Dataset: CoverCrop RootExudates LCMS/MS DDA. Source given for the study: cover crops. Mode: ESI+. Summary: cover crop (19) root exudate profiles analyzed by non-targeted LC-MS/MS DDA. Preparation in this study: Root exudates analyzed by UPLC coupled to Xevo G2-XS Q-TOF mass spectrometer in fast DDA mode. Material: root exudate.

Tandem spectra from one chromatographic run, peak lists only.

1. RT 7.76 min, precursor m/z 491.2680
124.109 , 6
159.129 , 7
182.171 , 11
261.154 , 8
265.148 , 6
392.264 , 8
410.276 , 6
433.249 , 6
434.269 , 6
448.319 , 6
456.371 , 6
473.291 , 6
474.271 , 9
491.262 , 100

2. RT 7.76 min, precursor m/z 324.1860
83.090 , 67
105.068 , 66
107.088 , 62
109.101 , 100
119.082 , 64
121.072 , 92
135.116 , 73
146.046 , 61
159.121 , 84
161.105 , 61
161.133 , 79
161.143 , 76
183.092 , 76
201.177 , 65

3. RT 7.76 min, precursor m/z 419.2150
221.118 , 54
247.136 , 63
251.101 , 52
256.127 , 48
279.162 , 45
291.154 , 57
327.233 , 66
357.244 , 93
359.217 , 49
360.225 , 57
361.236 , 62
378.246 , 44
384.224 , 47
401.233 , 100

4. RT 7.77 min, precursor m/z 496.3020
152.107 , 100
170.116 , 13
227.126 , 22
227.139 , 18
229.153 , 14
252.193 , 20
252.204 , 15
254.209 , 17
264.107 , 9
270.216 , 19
417.337 , 12
448.255 , 13
468.267 , 10
496.295 , 30

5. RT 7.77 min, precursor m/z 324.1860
119.084 , 100
121.098 , 55
123.085 , 32
123.093 , 47
138.043 , 32
145.115 , 63
147.119 , 41
149.057 , 32
161.065 , 44
161.104 , 50
179.109 , 36
243.185 , 30
276.169 , 36
283.701 , 43

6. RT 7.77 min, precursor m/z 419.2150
105.075 , 55
137.080 , 49
217.184 , 63
279.162 , 55
291.207 , 56
331.229 , 53
357.231 , 53
360.208 , 62
361.202 , 85
361.218 , 78
375.252 , 91
401.237 , 100
401.259 , 81
402.224 , 53

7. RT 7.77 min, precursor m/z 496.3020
151.087 , 16
152.106 , 100
193.135 , 14
227.133 , 16
254.209 , 15
255.224 , 26
276.996 , 13
290.678 , 23
395.116 , 13
399.186 , 18
442.874 , 13
450.343 , 15
452.235 , 16
496.297 , 71

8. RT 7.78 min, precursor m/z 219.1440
91.054 , 21
107.089 , 16
115.053 , 21
119.084 , 34
121.076 , 17
121.105 , 25
129.068 , 18
131.087 , 25
133.099 , 20
133.107 , 28
134.104 , 18
141.076 , 21
161.131 , 37
203.145 , 100

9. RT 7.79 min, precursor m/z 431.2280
149.030 , 78
193.086 , 51
219.161 , 41
277.150 , 46
331.120 , 100
369.238 , 57
371.193 , 50
373.189 , 63
391.203 , 64
391.239 , 57
391.259 , 47
395.257 , 54
414.228 , 97
414.266 , 45

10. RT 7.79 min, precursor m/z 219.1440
91.058 , 26
103.059 , 19
105.069 , 35
117.072 , 28
119.086 , 59
120.050 , 17
121.100 , 19
121.109 , 28
129.070 , 23
144.063 , 22
145.103 , 34
201.050 , 38
203.143 , 100
204.090 , 21

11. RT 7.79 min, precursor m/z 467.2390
112.111 , 7
149.024 , 8
381.153 , 100
387.160 , 8
396.175 , 32
396.242 , 9
397.186 , 23
405.257 , 7
410.187 , 10
411.197 , 14
411.223 , 7
427.192 , 8
449.249 , 10
449.277 , 7

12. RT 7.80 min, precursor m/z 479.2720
151.124 , 7
274.132 , 7
287.127 , 6
299.128 , 11
335.220 , 14
391.282 , 7
398.261 , 6
417.297 , 19
419.246 , 8
421.262 , 8
461.256 , 11
461.286 , 7
461.325 , 9
479.270 , 100
